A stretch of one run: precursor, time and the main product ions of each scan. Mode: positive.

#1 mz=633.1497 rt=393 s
633.1487	100
329.2294	52
184.8630	16
357.0520	12
355.0489	11
330.2375	8
301.0420	7
299.0496	5
204.9158	5
223.0458	5
228.9606	5
347.7778	5

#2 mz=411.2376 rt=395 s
329.2285	100
184.8631	18
104.9534	15
330.2303	14
186.9729	5
185.8613	5

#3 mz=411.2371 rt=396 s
329.2303	100
184.8645	33
104.9563	18
330.2328	13
128.9198	7
186.9706	6
185.8637	6
186.8606	5

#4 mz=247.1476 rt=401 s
124.0528	100
148.0563	31
107.0234	16
104.9582	9
165.0848	7
184.8627	6
83.0184	4
120.0464	3

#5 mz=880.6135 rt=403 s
880.6136	100
496.3297	6
467.3036	6
409.2593	5
186.0983	5
525.8537	4
699.4854	3
525.3394	3
879.0877	3
878.3422	3
796.5491	3
389.2474	3
324.8374	3
438.2815	3
834.8101	3
429.2662	2
409.7470	2
467.7994	2

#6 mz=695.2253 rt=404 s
695.2231	100
691.9656	21
184.8636	15
680.7220	14
228.9614	12
413.2552	12
680.9626	12
691.7215	10
409.2584	10
692.2135	8
346.7770	7
641.4312	7
284.7978	6
692.4631	6
446.7049	6
612.4131	6
467.8004	6
268.9790	6

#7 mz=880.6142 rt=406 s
880.6136	100
380.2432	5
496.3359	4
641.4317	4
409.2600	4
554.3682	4
254.9615	4
525.3433	3
438.2791	3
184.8671	3
351.2166	3
670.9609	3
737.4877	3
196.9662	3
408.2483	3
878.0762	3
612.9172	3
117.0562	3

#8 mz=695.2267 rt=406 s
695.2255	100
691.9666	11
228.9646	10
680.7113	9
284.8004	8
184.8634	7
583.3895	6
186.9700	6
692.2192	5
172.9494	5
680.4659	5
677.4659	5
691.7221	4
244.8239	4
519.2596	4
268.9870	4
392.9709	4
681.2130	4

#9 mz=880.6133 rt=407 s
880.6128	100
467.3022	5
878.1038	5
184.8626	4
175.1089	4
380.2357	4
228.9646	4
268.9787	3
525.3389	3
305.8589	3
728.4996	3
841.5718	3
699.9860	3
447.2885	3
583.3940	3
641.9250	3
583.8909	3
438.7851	2

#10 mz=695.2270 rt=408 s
695.2272	100
680.7109	13
184.8646	10
691.9675	7
228.9605	7
346.7754	6
186.9712	5
692.2188	5
692.4631	5
266.8762	4
680.4724	4
691.4688	4
612.9097	4
467.8079	4
496.3273	4
680.9700	4
519.2668	4
691.7332	4

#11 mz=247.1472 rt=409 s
124.0527	100
148.0565	28
107.0233	12
184.8632	7
165.0857	7
186.8614	6
120.0474	5
80.9062	4
166.9876	4
125.0548	4
83.0186	3
189.0910	3

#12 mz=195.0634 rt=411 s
138.0345	100
123.0097	26
110.0347	24
195.0647	15
109.0028	8
82.0108	5
139.0398	4
98.0223	4

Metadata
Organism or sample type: Paenibacillus
Instrument: impact HD
Preparation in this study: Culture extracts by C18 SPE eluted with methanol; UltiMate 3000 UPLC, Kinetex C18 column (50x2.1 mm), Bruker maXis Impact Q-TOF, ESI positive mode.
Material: bacterial culture extract
Time: 96 h
Medium: BHI
Dataset: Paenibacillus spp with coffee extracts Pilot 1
